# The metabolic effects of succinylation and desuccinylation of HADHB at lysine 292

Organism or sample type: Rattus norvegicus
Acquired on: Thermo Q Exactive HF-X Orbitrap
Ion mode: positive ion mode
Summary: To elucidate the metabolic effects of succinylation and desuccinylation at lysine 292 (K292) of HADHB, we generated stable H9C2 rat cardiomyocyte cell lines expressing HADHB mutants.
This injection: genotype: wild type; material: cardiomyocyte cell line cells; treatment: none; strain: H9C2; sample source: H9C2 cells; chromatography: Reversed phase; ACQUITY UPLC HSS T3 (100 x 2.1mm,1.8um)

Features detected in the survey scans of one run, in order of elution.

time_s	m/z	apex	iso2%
122	232.1540	9.1e6	-
122	247.1287	3.7e6	-
122	85.5909	2.5e6	-
122	194.0378	1.7e6	-
122	317.1149	9.5e5	-
122	658.8899	7.8e5	-
122	521.1348	7.8e5	-
123	305.1827	3.0e6	-
123	111.5224	1.2e6	-
124	94.0456	3.3e6	-
124	245.0958	2.3e6	-
124	223.1072	1.2e6	-
124	191.1047	9.8e5	-
125	282.1468	2.4e6	-
125	392.2100	1.9e6	-
125	423.8987	1.1e6	-
125	348.0700	1.0e6	-
125	332.9328	8.3e5	-
125	308.1770	7.3e5	-
125	516.2284	6.9e6	-
125	508.0046	3.8e6	-
125	740.3557	1.9e6	-
125	351.1984	1.4e6	-
125	307.1714	8.7e5	-
126	309.6634	3.8e6	-
126	354.5361	2.3e6	-
126	536.1647	1.6e6	-
126	248.1538	1.1e6	-
126	197.0791	9.3e5	-
127	274.0918	4.2e6	-
127	134.0448	9.8e5	-
127	109.0764	8.0e5	-
127	407.2278	7.8e5	-
128	392.1469	4.9e6	-
128	391.2318	4.1e6	-
128	292.1026	2.5e6	-
128	578.3027	1.9e6	-
128	390.2181	1.8e6	-
128	218.9846	1.3e6	-
128	260.1501	1.1e6	-
128	112.8960	8.2e5	-
128	308.2790	7.4e5	-
128	128.1433	3.8e6	-
128	203.1390	3.4e6	-
128	716.3051	3.4e6	-
128	224.1280	2.8e6	-
128	260.4815	1.7e6	-
128	472.1563	1.4e6	-
128	543.1899	1.3e6	-
128	426.0002	1.3e6	-
128	336.5135	1.1e6	-
128	113.0170	9.4e5	-
129	346.5467	2.8e6	-
129	539.2907	2.8e6	-
129	282.1193	1.6e6	-
129	611.1826	9.6e5	-
129	181.1222	9.2e5	-
130	94.1038	2.7e6	-
130	300.6711	2.2e6	-
130	251.0469	9.2e5	-
131	223.0210	3.5e6	-
131	85.5909	2.4e6	-
131	275.8565	2.4e6	-
131	258.6631	2.2e6	-
131	663.6548	2.1e6	-
131	111.0440	1.4e6	-
131	146.0192	1.4e6	-
131	204.9951	1.4e6	-
131	529.9813	1.2e6	-
131	98.5125	9.2e6	-
131	114.0554	7.4e6	-
131	229.1550	5.4e6	-
131	620.9338	4.3e6	-
131	213.9826	1.7e6	-
131	184.0829	1.1e6	-
131	123.0405	1.1e6	-
131	233.0588	9.4e5	-
131	429.2390	9.2e5	-
132	102.6173	7.3e6	-
132	254.0916	6.4e6	-
132	279.6855	2.4e6	-
132	172.0728	1.4e6	-
132	123.0806	1.3e6	-
133	84.0448	8.4e6	-
133	147.0990	7.8e6	-
133	419.2497	6.8e6	-
133	439.7169	6.2e6	-
133	84.0642	4.9e6	-
133	190.0842	3.7e6	-
133	95.0798	2.1e6	-
133	102.1114	1.7e6	-
133	120.0765	1.6e6	-
133	379.3059	1.5e6	-
133	119.0796	1.3e6	-
133	162.1107	1.3e6	-
133	467.6052	9.4e5	-
134	414.2190	8.6e6	-
134	173.0790	8.3e6	-
134	123.0967	7.5e6	-
134	121.0838	7.0e6	-
134	149.1124	7.0e6	-
134	174.0850	5.7e6	-
134	81.5211	5.5e6	-
134	270.1359	5.1e6	-
134	134.0903	3.6e6	-
134	160.0756	3.5e6	-
134	376.7050	2.9e6	-
134	208.1159	2.7e6	-
134	290.5145	2.5e6	-
134	231.1039	2.2e6	-
134	82.5377	1.7e6	-
134	164.1006	1.7e6	-
134	136.1117	1.7e6	-
134	248.0846	1.5e6	-
134	94.0736	1.4e6	-
134	96.9223	1.1e6	-
134	143.0733	6.0e6	-
134	145.0841	5.7e6	-
134	130.0649	5.6e6	-
134	117.0574	4.7e6	-
134	142.0652	3.7e6	-
134	133.0842	3.5e6	-
134	140.0020	3.4e6	-
134	376.5512	3.1e6	-
134	350.9552	2.4e6	-
134	121.0285	1.9e6	-
134	152.1279	1.3e6	-
134	295.1651	9.9e5	-
135	249.0606	6.9e6	-
135	115.0545	3.4e6	-
135	409.1879	3.2e6	-
136	350.7045	3.4e6	-
136	253.9507	1.2e6	-
136	102.6139	1.2e6	-
137	327.5109	1.7e6	-
137	217.4615	1.5e6	-
137	110.0248	1.3e6	-
137	97.5151	1.0e6	-
137	89.0795	9.7e5	-
137	105.0702	9.7e5	-
137	144.0239	9.5e5	-
137	401.2518	3.1e6	-
137	567.0882	2.0e6	-
137	275.1102	1.5e6	-
137	391.2847	1.0e6	-
138	89.5074	7.3e6	-
138	410.1061	4.4e6	-
138	231.1699	4.1e6	-
138	94.0456	3.9e6	-
138	94.1038	2.9e6	-
138	131.0533	2.2e6	-
138	187.0948	2.2e6	-
138	529.0265	2.0e6	-
138	201.0727	2.0e6	-
138	567.2912	1.6e6	-
138	234.0798	1.4e6	-
138	151.0616	1.2e6	-
138	186.0761	1.2e6	-
138	210.0094	1.2e6	-
138	181.9928	1.1e6	-
138	153.0345	1.1e6	-
138	112.0508	1.1e6	-
138	100.0399	1.1e6	-
138	169.9774	1.0e6	-
139	91.0549	6.3e6	-
139	112.0762	3.0e6	-
139	566.8861	2.8e6	-
139	708.3584	2.5e6	-
139	143.0072	1.8e6	-
139	566.6898	1.8e6	-
139	165.0512	1.6e6	-
139	121.1013	1.1e6	-
139	379.4255	1.1e6	-
139	82.0657	1.0e6	-
139	123.0406	9.9e5	-
139	229.1436	7.5e5	-
140	277.1048	6.7e6	-
140	141.0103	5.1e6	-
140	244.0117	5.1e6	-
140	137.0151	2.1e6	-
140	246.0087	1.6e6	-
140	476.2534	1.5e6	-
140	165.0101	1.2e6	-
140	139.0124	9.6e5	-
140	283.1267	9.4e5	-
140	173.9847	8.7e5	-
140	142.0863	3.6e6	-
140	564.2935	2.5e6	-
140	545.3299	2.3e6	-
140	678.6033	2.3e6	-
140	222.0290	2.2e6	-
140	365.1918	2.0e6	-
140	233.0590	1.9e6	-
140	241.0741	1.8e6	-
140	272.1781	1.5e6	-
140	103.0550	1.0e6	-
140	206.9919	1.0e6	-
140	348.9905	9.6e5	-
140	96.9223	9.5e5	-
140	369.2062	8.2e5	-
140	99.0558	7.8e5	-
141	84.0449	8.4e6	-
141	320.1674	7.5e6	-
141	678.3567	1.8e6	-
141	521.6716	1.7e6	-
141	214.0889	1.2e6	-
141	143.0813	1.1e6	-
141	529.9813	1.1e6	-
141	79.5869	1.1e6	-
141	135.1171	9.6e5	-
141	520.1401	9.5e5	-
141	137.0961	8.3e5	-
141	94.5462	8.1e5	-
142	261.1440	7.6e6	-
142	94.1039	2.3e6	-
142	379.2244	1.2e6	-
142	85.0653	9.9e5	-
143	513.9374	7.7e6	-
143	264.1805	1.7e6	-
143	302.1442	1.3e6	-
143	228.6625	1.1e6	-
143	379.3051	1.0e6	-
143	171.1378	9.6e5	-
143	478.1598	2.4e6	-
143	730.1666	1.4e6	-
143	490.7621	1.2e6	-
143	347.1363	1.1e6	-
143	205.0090	9.4e5	-
143	229.0639	8.8e5	-
144	284.6486	8.7e6	-
144	350.2112	3.5e6	-
144	381.5260	3.1e6	-
144	109.0764	7.9e5	-
144	116.0531	7.7e5	-
145	451.1994	7.0e6	-
145	244.6576	6.0e6	-
145	923.3712	2.7e6	-
145	235.6521	2.1e6	-
145	435.2454	2.0e6	-
145	593.2662	1.7e6	-
145	265.1768	1.4e6	-
145	271.4920	1.1e6	-
145	83.0499	1.1e6	-
145	266.8416	1.0e6	-
145	245.0773	1.0e6	-
145	162.0760	9.9e5	-
145	155.0704	9.8e5	-
145	96.0451	9.7e5	-
145	256.2638	9.4e5	-
145	153.0110	8.9e5	-
146	295.0943	4.3e6	-
146	423.7286	1.6e6	-
146	197.1282	1.2e6	-
146	393.7208	1.2e6	-
146	314.0918	8.7e5	-
146	681.8600	8.4e5	-
146	251.0471	8.3e5	-
146	84.0448	7.5e6	-
146	221.5766	5.1e6	-
146	442.1463	4.2e6	-
146	571.3034	2.4e6	-
146	241.1726	2.2e6	-
146	395.2079	1.9e6	-
146	238.6373	9.4e5	-
146	444.0328	9.1e5	-
146	96.9224	8.2e5	-
146	111.5192	8.1e5	-
146	316.3563	8.1e5	-
146	464.1288	8.0e5	-
146	379.8753	7.5e5	-
147	255.0901	3.7e6	-
147	354.2092	1.9e6	-
147	231.1207	1.1e6	-
147	682.1087	1.0e6	-
147	99.5317	9.5e5	-
147	113.0712	9.1e5	-
147	241.4785	8.9e5	-
147	148.1161	7.8e5	-
148	336.6993	4.2e6	-
148	288.1641	4.1e6	-
148	221.1294	1.3e6	-
148	472.2768	1.1e6	-
148	192.0687	9.9e5	-
148	498.6051	9.7e5	-
148	322.1732	7.7e5	-
148	248.0950	4.0e6	-
148	370.2312	3.0e6	-
148	498.2707	2.3e6	-
148	272.1781	1.7e6	-
148	346.5538	9.7e5	-
149	307.6973	2.1e6	-
149	354.4597	1.5e6	-
149	485.0645	1.4e6	-
149	217.1557	1.3e6	-
149	379.5415	1.0e6	-
150	143.0337	2.3e6	-
150	337.6890	2.1e6	-
150	245.1864	1.8e6	-
150	348.0702	1.8e6	-
150	291.1459	1.7e6	-
150	659.3359	1.6e6	-
150	323.6831	1.6e6	-
150	164.9300	1.6e6	-
150	152.9948	1.2e6	-
150	354.7085	1.2e6	-
150	416.2497	1.1e6	-
150	485.2606	1.0e6	-
150	511.2895	7.6e5	-
150	199.0952	7.6e5	-
151	237.1232	2.2e6	-
151	299.6998	2.2e6	-
151	295.1294	1.4e6	-
151	346.6023	1.2e6	-
151	240.1386	9.8e5	-
151	112.8959	8.0e5	-
151	215.9809	7.3e5	-
152	407.2287	2.3e6	-
152	786.1636	1.4e6	-
152	439.1019	9.4e5	-
152	101.0966	7.4e5	-
152	346.8033	1.6e6	-
153	175.0339	8.2e6	-
153	372.2199	3.4e6	-
153	314.7052	2.3e6	-
153	491.2522	2.0e6	-
153	201.1098	1.9e6	-
153	129.0547	1.6e6	-
153	524.7708	1.5e6	-
153	411.2265	1.4e6	-
153	267.0429	1.3e6	-
153	375.0182	1.2e6	-
153	191.0081	1.1e6	-
153	312.6833	1.0e6	-
153	319.1355	9.1e5	-
153	220.1003	8.8e5	-
153	356.7022	8.7e5	-
153	312.8497	7.8e5	-
154	518.6091	3.3e6	-
154	373.9644	2.5e6	-
154	94.1039	1.8e6	-
154	510.2495	1.2e6	-
154	368.0953	1.0e6	-
154	374.5361	8.0e5	-
154	458.2418	9.5e5	-
155	321.1310	6.5e6	-
155	669.2957	1.5e6	-
155	669.0926	1.2e6	-
155	631.3178	8.3e5	-
155	95.0608	8.0e5	-
155	170.0814	7.8e5	-
156	259.1116	1.5e6	-
156	436.1449	1.5e6	-
156	584.7947	1.3e6	-
156	669.4923	1.2e6	-
156	498.2831	1.1e6	-
156	375.2183	1.1e6	-
156	265.1549	9.3e5	-
156	498.4491	7.9e5	-
157	120.0813	8.2e6	-
157	305.6574	3.9e6	-
157	121.0648	1.5e6	-
157	237.1284	1.5e6	-
157	318.6919	1.1e6	-
157	319.2102	1.1e6	-
157	669.6968	1.1e6	-
157	358.2038	1.0e6	-
157	103.0549	9.1e5	-
157	98.0970	8.2e5	-
157	181.1223	7.9e5	-
157	409.2322	3.6e6	-
157	268.8251	3.5e6	-
157	213.1427	1.9e6	-
157	621.3155	1.6e6	-
157	380.2128	1.4e6	-
157	388.2044	1.3e6	-
157	149.0962	8.0e5	-
157	537.1656	7.9e5	-
157	187.0646	7.7e5	-
158	402.7351	2.1e6	-
158	320.0782	1.5e6	-
158	268.9979	1.3e6	-
158	247.1731	9.9e5	-
158	119.0358	9.7e5	-
158	410.7323	9.3e5	-
158	310.1140	9.2e5	-
158	508.6254	8.0e5	-
158	277.1218	8.0e5	-
159	181.0840	3.9e6	-
159	346.1977	3.0e6	-
159	97.9918	2.6e6	-
159	291.1004	2.2e6	-
159	231.1206	1.1e6	-
159	760.7251	1.0e6	-
159	314.0918	9.8e5	-
160	361.2142	4.5e6	-
160	141.0913	3.3e6	-
160	155.0705	8.7e5	-
160	297.0844	8.1e6	-
160	246.1702	6.1e6	-
160	153.1389	2.4e6	-
